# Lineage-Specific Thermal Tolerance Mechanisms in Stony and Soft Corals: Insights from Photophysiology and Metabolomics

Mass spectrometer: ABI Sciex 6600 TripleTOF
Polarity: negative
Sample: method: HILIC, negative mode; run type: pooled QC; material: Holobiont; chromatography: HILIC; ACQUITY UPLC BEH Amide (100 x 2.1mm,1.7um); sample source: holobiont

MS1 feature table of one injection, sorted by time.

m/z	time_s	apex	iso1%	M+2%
562.132	113	2.9e3	-	-
1061.560	114	4.0e4	59	27
850.589	114	2.1e4	63	-
148.006	114	1.9e4	-	-
894.583	114	1.8e4	55	-
786.566	114	1.3e4	51	-
1059.544	114	1.0e4	69	-
544.162	114	9.6e3	-	-
1059.635	114	5.9e3	-	-
287.071	114	5.2e3	-	-
168.014	114	3.9e3	-	-
694.397	114	3.6e3	-	-
338.074	114	3.2e3	-	-
178.060	114	3.1e3	-	-
847.578	114	3.1e3	-	-
157.011	114	3.1e3	-	-
852.603	114	4.2e4	57	-
776.541	114	8.0e3	-	-
256.048	114	5.3e3	-	-
864.569	115	2.1e4	57	-
355.111	115	2.0e4	-	-
908.561	115	1.8e4	-	-
910.576	115	1.5e4	-	-
152.037	115	1.1e4	-	-
368.114	115	9.2e3	-	-
212.056	115	6.8e3	-	-
766.560	115	6.2e3	-	-
228.077	115	4.9e3	-	-
885.560	115	4.6e3	-	-
882.543	115	4.4e3	-	-
736.522	115	4.2e3	-	-
507.273	115	3.8e3	-	-
1039.571	115	3.3e3	-	-
816.542	115	4.4e4	50	-
243.042	115	2.1e4	14	-
775.527	115	1.5e4	-	-
344.085	115	1.3e4	-	-
772.551	115	1.0e4	50	-
711.190	115	9.7e3	52	-
366.194	115	7.5e3	-	-
283.065	115	3.6e3	-	-
647.285	115	3.5e3	-	-
1038.554	115	3.3e3	-	-
1034.536	115	3.0e3	-	-
411.139	115	2.6e3	-	-
961.580	115	2.4e3	-	-
822.564	115	2.4e3	-	-
381.261	116	3.0e4	25	-
800.538	116	1.2e4	42	-
902.591	116	1.1e4	64	-
339.117	116	1.0e4	-	-
810.554	116	9.7e3	73	-
228.080	116	5.4e3	-	-
777.543	116	5.1e3	-	-
681.484	116	4.6e3	-	-
645.382	116	3.5e3	-	-
345.084	116	3.5e3	-	-
707.496	116	3.5e3	-	-
394.117	116	3.0e3	-	-
784.558	116	2.8e3	-	-
365.096	116	2.7e3	-	-
725.275	116	2.5e3	-	-
677.359	116	2.4e3	-	-
125.928	116	2.4e3	-	-
802.546	117	2.0e4	50	52
840.573	117	1.6e4	58	82
866.582	117	1.5e4	-	-
144.012	117	1.4e4	-	-
838.558	117	1.1e4	52	-
860.599	117	1.1e4	-	-
861.580	117	7.0e3	-	-
862.571	117	6.8e3	-	-
388.158	117	4.8e3	-	-
664.363	117	3.2e3	-	-
199.055	117	2.9e3	-	-
858.598	118	3.1e4	-	-
255.057	118	1.1e4	-	-
844.584	118	1.0e4	-	-
155.077	118	7.8e3	-	-
969.531	118	7.5e3	-	-
242.175	118	5.6e3	-	-
397.183	118	5.4e3	-	-
934.551	118	5.3e3	-	-
886.589	118	4.9e3	-	-
295.091	118	3.8e3	-	-
304.068	118	3.5e3	-	-
121.029	118	3.0e3	-	-
220.027	118	2.9e3	-	-
147.044	118	2.3e3	-	-
373.068	118	2.7e4	19	-
929.521	118	7.8e3	-	-
1021.552	118	7.5e3	47	-
323.017	118	5.6e3	-	-
363.128	118	4.3e3	-	-
245.053	118	3.2e3	-	-
446.103	118	3.2e3	-	-
208.048	118	3.1e3	-	-
394.292	119	3.4e4	25	-
993.537	119	1.9e4	92	69
959.560	119	1.5e4	-	-
567.137	120	2.4e4	30	-
166.017	120	1.9e4	-	-
94.980	120	1.5e4	-	-
283.262	120	1.4e4	19	-
129.018	120	8.2e3	-	-
833.592	120	6.0e3	-	-
989.544	120	5.1e3	-	-
256.234	120	3.9e3	-	-
171.137	120	3.8e3	-	-
972.546	120	3.3e3	-	-
797.555	120	3.3e3	-	-
331.108	120	2.7e3	-	-
342.123	120	3.1e4	18	-
193.027	120	1.9e4	-	-
804.600	120	1.7e4	-	-
605.351	120	1.7e4	34	-
798.554	120	1.4e4	48	106
280.074	120	1.4e4	-	-
525.268	120	1.1e4	29	-
739.424	120	5.6e3	-	-
806.579	120	5.4e3	68	-
378.090	120	3.9e3	-	-
971.564	120	3.4e3	-	-
792.249	120	3.0e3	-	-
678.354	120	2.6e3	-	-
818.580	121	1.2e4	50	-
307.188	121	9.6e3	-	-
504.324	121	4.7e3	-	-
772.506	121	3.1e3	-	-
153.066	122	2.1e4	-	-
802.582	122	1.9e4	28	-
816.564	122	1.6e4	48	-
126.055	122	1.4e4	-	-
483.267	122	1.2e4	22	-
267.122	122	1.1e4	-	-
815.550	122	9.8e3	-	-
250.143	122	6.1e3	-	-
930.524	122	4.5e3	-	-
375.079	122	4.0e3	-	-
603.333	122	3.4e3	-	-
545.160	122	2.6e3	-	-
805.603	122	8.1e3	-	-
527.205	122	5.9e3	-	-
416.055	122	3.2e3	-	-
509.451	122	2.2e3	-	-
512.129	123	1.5e4	25	-
527.251	123	1.3e4	-	-
969.521	123	1.1e4	63	-
326.079	123	8.3e3	-	-
175.023	123	7.7e3	-	-
299.068	123	7.6e3	31	-
281.068	123	7.5e3	-	-
608.179	123	7.3e3	-	-
776.565	123	7.2e3	-	-
764.350	123	7.0e3	38	-
233.024	123	6.8e3	-	-
523.251	123	6.4e3	-	-
780.571	123	5.5e3	-	-
1104.548	123	5.0e3	-	-
344.142	123	4.9e3	-	-
442.089	123	4.8e3	-	-
673.335	123	4.3e3	-	-
794.546	123	4.0e3	-	-
430.130	123	3.8e3	-	-
907.536	123	3.8e3	-	-
554.269	123	2.9e3	-	-
540.134	123	2.6e3	-	-
792.240	123	2.6e3	-	-
569.139	123	2.6e3	-	-
482.254	123	2.5e3	-	-
227.200	123	2.3e3	-	-
313.102	123	2.3e3	-	-
1106.555	123	2.2e3	-	-
336.223	123	2.2e3	-	-
157.990	124	3.5e4	-	-
492.304	124	2.6e4	25	-
79.957	124	1.5e4	-	-
790.550	124	1.1e4	-	-
921.548	124	8.7e3	-	-
235.001	124	8.0e3	-	-
415.096	124	6.8e3	-	-
485.172	124	5.7e3	-	-
556.118	124	5.2e3	-	-
328.099	124	4.5e3	-	-
316.049	124	4.3e3	-	-
347.183	124	4.2e3	-	-
1130.560	124	4.0e3	-	-
650.318	124	3.3e3	-	-
183.009	124	3.2e3	-	-
176.070	124	3.1e3	-	-
132.081	124	3.0e3	-	-
780.193	124	2.9e3	-	-
399.047	124	2.8e3	-	-
601.260	124	2.6e3	-	-
969.531	124	1.2e4	57	53
446.099	124	6.2e3	-	-
215.036	124	5.0e3	-	-
518.030	124	4.3e3	-	-
433.121	124	4.0e3	-	-
744.478	124	4.0e3	-	-
361.068	124	3.4e3	-	-
207.982	124	2.9e3	-	-
240.016	125	1.3e4	-	-
607.177	125	1.1e4	-	-
232.026	125	1.1e4	-	-
967.513	125	1.0e4	66	-
174.002	125	9.6e3	-	-
685.487	125	9.3e3	-	-
490.288	125	6.5e3	-	-
138.055	125	5.8e3	-	-
162.021	125	4.6e3	-	-
558.133	125	4.2e3	-	-
793.545	125	4.0e3	-	-
140.009	125	2.9e3	-	-
245.057	125	2.9e3	-	-
183.046	125	2.5e3	-	-
667.199	126	3.5e4	60	31
498.114	126	1.7e4	-	-
637.321	126	1.2e4	40	-
76.970	126	1.1e4	-	-
447.103	126	9.8e3	33	-
923.551	126	8.9e3	-	-
578.327	126	5.9e3	-	-
239.063	126	5.1e3	-	-
463.295	126	4.8e3	-	-
531.145	126	4.5e3	-	-
482.140	126	4.2e3	-	-
438.154	126	4.1e3	-	-
840.210	126	4.0e3	-	-
703.161	126	4.0e3	-	-
925.559	126	3.9e3	-	-
945.520	126	3.8e3	-	-
289.027	126	3.8e3	-	-
550.307	126	3.7e3	-	-
609.179	126	3.7e3	-	-
965.512	126	3.7e3	-	-
260.075	126	3.2e3	-	-
452.076	126	3.1e3	-	-
198.039	126	3.0e3	-	-
257.074	126	2.9e3	-	-
774.526	126	2.9e3	-	-
254.010	126	2.7e3	-	-
609.289	126	2.7e3	-	-
908.539	126	2.6e3	-	-
870.606	126	2.5e3	-	-
728.291	126	1.3e4	35	19
895.519	126	7.3e3	52	32
554.122	126	3.4e3	-	-
830.511	126	3.3e3	-	-
248.186	126	3.0e3	-	-
427.106	126	2.5e3	-	-
585.283	126	2.2e3	-	-
173.007	127	1.9e4	-	-
546.332	127	2.8e3	-	-
680.507	128	2.7e4	45	-
924.552	128	4.8e3	-	-
499.117	128	4.3e3	-	-
236.991	128	3.7e3	-	-
305.089	128	3.1e3	-	-
411.236	128	2.2e3	-	-
462.294	128	1.5e4	-	-
833.567	128	1.0e4	-	-
312.069	128	8.3e3	-	-
330.080	128	7.7e3	-	-
253.092	128	6.7e3	-	-
627.277	128	6.6e3	42	-
862.598	128	3.7e3	-	-
224.100	128	2.3e3	-	-
268.089	129	8.0e3	-	-
623.350	129	5.0e3	-	-
846.600	129	3.3e3	-	-
322.098	129	2.9e3	-	-
635.360	130	3.0e4	37	-
791.561	130	1.6e4	59	-
368.089	130	4.0e3	-	-
362.064	130	2.9e3	-	-
174.994	130	2.5e3	-	-
1043.534	130	2.6e4	59	28
377.230	130	2.2e4	23	-
165.054	130	1.8e4	-	-
530.140	130	1.6e4	-	-
390.151	130	1.1e4	25	-
789.546	130	6.6e3	-	-
265.107	130	5.7e3	-	-
304.091	131	6.4e3	-	-
983.568	131	5.1e3	65	-
309.075	131	3.0e3	-	-
761.515	131	3.0e3	-	-
580.378	131	2.9e3	-	-
337.163	131	2.2e3	-	-
684.260	132	4.3e4	34	10
311.043	132	2.4e4	15	-
577.239	132	1.9e4	27	-
763.529	132	1.8e4	61	27
541.259	132	1.5e4	-	-
277.105	132	7.4e3	-	-
278.104	132	7.2e3	-	-
579.248	132	6.9e3	-	-
147.044	132	5.5e3	-	-
251.100	132	4.5e3	-	-
606.270	132	3.8e3	-	-
862.540	132	3.8e3	-	-
305.173	132	3.3e3	-	-
807.483	132	2.7e3	-	-
775.338	132	2.4e3	-	-
422.972	132	4.2e4	13	11
142.086	132	2.2e4	-	-
543.274	132	1.4e4	-	-
553.119	132	1.3e4	-	-
936.634	132	5.8e3	-	-
604.255	132	4.8e3	-	-
706.280	132	3.0e3	-	-
363.177	132	2.1e3	-	-
796.553	133	3.0e4	44	-
1020.548	133	2.0e4	47	22
955.534	133	1.8e4	58	-
1015.554	133	1.3e4	65	-
243.043	133	1.2e4	-	-
906.559	133	5.0e3	74	-
407.126	133	4.3e3	-	-
558.393	133	4.1e3	-	-
127.998	133	3.4e3	-	-
174.040	134	1.8e4	9	-
144.011	134	1.3e4	-	-
968.706	134	1.3e4	56	-
934.577	134	8.5e3	-	-
579.261	134	4.4e3	-	-
699.352	134	4.3e3	-	-
1003.555	134	2.8e3	-	-
916.585	134	2.6e3	-	-
477.274	134	2.3e3	-	-
997.546	134	2.4e4	59	28
516.125	134	8.3e3	-	-
141.055	134	7.8e3	-	-
556.376	134	5.2e3	-	-
544.278	134	4.0e3	-	-
239.127	134	3.6e3	-	-
416.129	134	2.6e3	-	-
309.131	135	3.6e4	22	-
171.101	135	3.5e4	9	-
774.536	135	1.5e4	47	-
532.380	135	9.0e3	24	-
848.578	135	5.2e3	55	-
805.591	135	3.3e3	-	-
553.513	135	2.9e3	-	-
623.337	135	2.9e3	-	-
938.665	135	2.4e3	-	-
878.617	136	3.3e4	49	-
880.628	136	3.0e4	51	-
904.588	136	1.1e4	-	-
876.607	136	5.4e3	51	-
199.059	136	5.3e3	-	-
924.658	136	4.6e3	-	-
920.639	136	3.7e3	-	-
896.629	136	4.3e4	54	22
776.553	136	3.3e4	50	-
892.598	136	2.6e4	56	-
535.299	136	2.2e4	29	-
894.612	136	2.1e4	53	-
939.600	136	1.4e4	62	37
822.560	136	1.2e4	47	-
921.555	136	1.1e4	58	-
977.579	136	6.4e3	-	-
885.634	136	5.7e3	67	-
748.146	136	4.8e3	36	-
890.582	136	4.5e3	-	-
758.492	136	3.9e3	40	-
388.086	136	2.7e3	-	-
744.486	136	2.4e3	-	-
907.533	136	2.3e3	-	-
575.246	136	2.2e3	-	-
736.523	137	4.0e4	48	-
696.500	137	9.3e3	-	-
836.570	137	7.0e3	-	-
837.574	137	7.0e3	-	-
210.039	137	5.8e3	-	-
862.567	137	5.6e3	-	-
97.029	137	5.3e3	-	-
846.586	137	4.6e3	-	-
508.301	137	4.3e3	-	-
709.509	137	4.2e3	-	-
1134.657	137	2.8e3	-	-
911.569	137	2.9e4	55	27
949.549	137	1.3e4	54	23
734.507	137	1.3e4	60	-
159.029	137	1.1e4	-	-
720.205	137	9.7e3	39	22
1106.617	137	7.4e3	55	-
707.493	137	5.3e3	-	-
902.568	137	4.8e3	-	-
927.570	137	4.3e3	-	-
972.540	137	2.9e3	-	-
847.574	137	2.9e3	-	-
925.570	137	2.9e3	-	-
822.430	137	2.4e3	-	-
780.581	138	4.0e4	41	11
788.518	138	1.7e4	55	-
909.556	138	1.5e4	60	-
809.576	138	1.1e4	-	-
908.590	138	7.8e3	-	-
